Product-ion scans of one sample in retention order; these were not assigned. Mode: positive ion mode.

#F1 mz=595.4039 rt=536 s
(317.180 62)
(318.185 6)
(335.188 100)
(336.195 13)
(337.197 4)
(353.203 3)

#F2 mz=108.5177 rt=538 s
(76.999 52)
(87.004 94)
(94.011 48)
(96.009 100)
(103.030 31)

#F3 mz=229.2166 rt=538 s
(83.046 5)
(83.083 5)
(85.102 7)
(87.048 4)
(89.058 14)
(103.078 13)
(117.960 7)
(118.966 4)
(125.090 6)
(128.949 4)
(163.021 5)
(181.974 10)
(187.984 6)
(188.942 5)
(189.002 3)
(207.100 7)
(223.089 8)
(229.218 100)

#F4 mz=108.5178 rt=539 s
(86.005 38)
(87.005 47)
(94.997 29)
(96.005 100)
(97.008 31)
(107.012 31)

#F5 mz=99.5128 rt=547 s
(87.005 21)
(88.005 46)
(88.022 61)
(96.008 82)
(97.006 100)
(97.030 18)

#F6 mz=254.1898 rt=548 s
(95.085 9)
(97.101 7)
(105.070 8)
(111.112 7)
(125.133 8)
(141.976 9)
(153.128 6)
(162.130 9)
(165.167 6)
(177.147 7)
(188.004 8)
(190.012 7)
(221.124 7)
(233.904 9)
(237.198 9)
(239.236 12)
(246.911 7)
(254.192 100)

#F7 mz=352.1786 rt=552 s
(140.984 13)
(159.011 14)
(167.007 12)
(169.010 8)
(174.991 22)
(176.987 19)
(189.006 21)
(191.004 19)
(199.031 9)
(203.020 17)
(309.153 10)
(311.154 11)
(311.190 9)
(327.165 32)
(329.163 100)
(330.162 18)
(331.156 19)
(350.274 19)

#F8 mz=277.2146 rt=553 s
(79.054 9)
(80.947 6)
(111.077 8)
(122.995 8)
(144.000 5)
(151.054 10)
(166.068 9)
(166.088 47)
(205.086 8)
(254.960 7)
(258.875 11)
(273.134 19)
(277.217 100)

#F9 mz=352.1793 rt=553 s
(143.003 13)
(167.022 17)
(170.998 16)
(174.990 24)
(184.984 14)
(185.013 28)
(189.007 24)
(199.028 33)
(203.021 37)
(311.147 23)
(313.147 18)
(327.167 40)
(328.162 15)
(329.162 100)
(329.203 22)
(331.163 27)
(350.276 30)
(352.181 20)

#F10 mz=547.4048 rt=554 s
(87.049 6)
(125.005 6)
(232.017 7)
(264.966 6)
(270.281 10)
(271.279 7)
(293.178 29)
(294.184 6)
(311.190 100)
(312.196 17)
(329.155 6)
(329.200 86)
(330.206 11)
(509.130 7)
(527.005 6)
(527.995 7)
(530.010 6)
(547.404 56)

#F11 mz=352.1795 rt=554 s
(90.054 37)
(185.016 46)
(185.066 24)
(189.002 35)
(198.994 27)
(202.140 27)
(205.024 32)
(311.152 100)
(311.187 25)
(311.200 33)
(327.158 29)
(328.163 41)
(329.163 95)
(329.204 31)
(331.163 40)
(331.213 26)
(331.317 48)
(350.270 70)

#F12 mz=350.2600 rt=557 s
(95.085 12)
(112.028 4)
(123.119 5)
(130.997 5)
(149.014 7)
(175.144 4)
(223.050 6)
(231.145 4)
(239.238 12)
(277.112 5)
(313.197 5)
(313.272 20)
(329.248 9)
(331.214 44)
(331.293 5)
(332.221 12)
(332.295 6)
(350.259 100)

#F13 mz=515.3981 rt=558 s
(112.031 6)
(131.001 3)
(223.048 5)
(231.144 15)
(313.206 9)
(331.216 19)
(332.218 4)
(349.233 3)
(350.258 100)
(350.761 36)
(351.262 8)
(359.263 4)
(370.772 4)
(387.245 8)
(405.252 8)
(515.398 17)

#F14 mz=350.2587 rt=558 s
(81.071 5)
(85.100 7)
(95.087 6)
(112.029 12)
(149.013 13)
(223.047 7)
(231.147 12)
(265.108 6)
(273.186 5)
(295.192 7)
(313.208 30)
(313.275 7)
(315.289 6)
(329.249 9)
(331.214 86)
(332.217 14)
(332.298 7)
(350.259 100)

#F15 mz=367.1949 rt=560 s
(107.086 5)
(131.086 3)
(133.102 4)
(135.110 4)
(209.037 6)
(227.075 6)
(233.158 4)
(249.081 4)
(264.236 4)
(284.300 4)
(312.195 4)
(313.206 4)
(314.058 3)
(319.048 4)
(350.266 5)
(357.131 4)
(365.137 12)
(367.194 100)

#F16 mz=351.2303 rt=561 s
(75.025 4)
(93.069 6)
(100.123 4)
(145.088 4)
(184.075 4)
(189.008 4)
(209.134 3)
(213.080 4)
(214.167 4)
(231.053 4)
(231.150 3)
(283.104 4)
(313.212 8)
(314.199 5)
(331.215 8)
(345.108 4)
(349.280 5)
(351.231 100)

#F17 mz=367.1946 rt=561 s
(95.088 6)
(115.963 6)
(119.091 7)
(135.085 6)
(147.117 9)
(184.071 9)
(184.104 8)
(197.054 6)
(209.053 9)
(209.990 8)
(215.034 6)
(245.162 7)
(294.933 9)
(328.229 6)
(337.250 7)
(355.244 7)
(365.135 17)
(367.194 100)

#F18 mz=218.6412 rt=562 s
(83.087 7)
(109.102 5)
(111.078 5)
(112.988 6)
(121.098 7)
(127.118 7)
(131.002 14)
(149.014 20)
(151.950 8)
(153.937 6)
(155.913 10)
(165.167 8)
(167.023 58)
(173.940 8)
(178.946 5)
(194.955 7)
(198.127 11)
(207.133 100)

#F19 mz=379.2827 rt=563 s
(84.019 2)
(93.072 1)
(112.029 1)
(164.154 1)
(173.132 1)
(196.225 1)
(223.054 2)
(242.840 2)
(244.147 2)
(290.267 2)
(324.205 1)
(334.853 1)
(339.220 4)
(340.226 3)
(376.731 2)
(376.776 14)
(377.280 12)
(379.283 100)

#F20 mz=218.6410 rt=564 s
(80.062 10)
(83.083 10)
(97.105 13)
(119.003 9)
(131.002 53)
(149.010 58)
(167.021 57)
(169.166 16)
(176.080 12)
(178.147 13)
(185.036 10)
(190.045 12)
(198.119 12)
(207.115 48)
(207.138 100)
(216.117 26)
(216.141 17)
(217.086 10)

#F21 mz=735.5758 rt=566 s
(86.095 4)
(184.074 72)
(186.076 6)
(340.210 3)
(343.176 4)
(343.203 6)
(358.242 3)
(361.204 7)
(379.213 4)
(379.281 100)
(380.285 30)
(381.291 8)
(435.240 5)
(591.582 5)
(699.476 5)
(732.588 13)
(733.606 5)
(735.565 10)

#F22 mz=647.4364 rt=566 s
(327.215 3)
(343.194 100)
(344.198 21)
(345.202 4)
(361.208 73)
(362.210 16)
(363.210 3)
(647.429 11)

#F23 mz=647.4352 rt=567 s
(157.020 5)
(202.057 4)
(253.158 4)
(270.040 4)
(327.218 5)
(343.195 100)
(344.196 15)
(347.221 4)
(361.204 33)
(362.194 5)
(362.237 5)
(363.164 6)
(363.214 8)
(367.196 7)
(472.788 5)
(505.392 5)
(645.410 7)
(647.431 22)

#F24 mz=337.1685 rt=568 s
(98.972 6)
(140.985 8)
(167.005 7)
(171.032 6)
(174.990 7)
(181.051 8)
(183.031 11)
(189.008 18)
(197.009 6)
(200.989 8)
(203.020 8)
(204.995 7)
(225.041 10)
(227.049 8)
(239.056 10)
(335.132 7)
(335.167 17)
(337.167 100)

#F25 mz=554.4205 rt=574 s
(131.000 3)
(223.053 4)
(244.153 9)
(321.213 3)
(339.221 29)
(340.222 6)
(357.235 11)
(376.275 100)
(376.778 48)
(377.278 14)
(554.420 37)

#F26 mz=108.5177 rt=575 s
(74.936 19)
(87.006 98)
(98.014 100)
(105.998 59)

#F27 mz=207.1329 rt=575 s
(98.978 10)
(132.043 12)
(149.010 16)
(149.058 4)
(167.008 7)
(185.024 15)
(189.166 10)
(198.128 7)
(207.134 100)

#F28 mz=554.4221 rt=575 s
(144.087 6)
(163.013 9)
(167.024 8)
(195.062 6)
(223.054 10)
(244.155 19)
(281.250 6)
(322.204 7)
(339.222 31)
(340.230 8)
(357.227 9)
(376.275 100)
(376.778 33)
(377.275 9)
(385.765 10)
(528.006 6)
(552.480 7)
(554.426 18)

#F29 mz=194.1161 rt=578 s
(94.074 10)
(135.044 34)
(139.942 7)
(150.068 9)
(151.941 10)
(169.020 9)
(188.972 11)
(190.001 10)
(194.117 100)

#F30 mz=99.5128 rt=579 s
(74.936 14)
(87.005 16)
(88.014 18)
(89.003 16)
(96.871 7)
(97.008 100)
(97.030 20)

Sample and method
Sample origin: Mus musculus
Acquired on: maXis
Sample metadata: treatment: Streptococcus with saline; material: small intestine
Title: CalTech murine model autism study
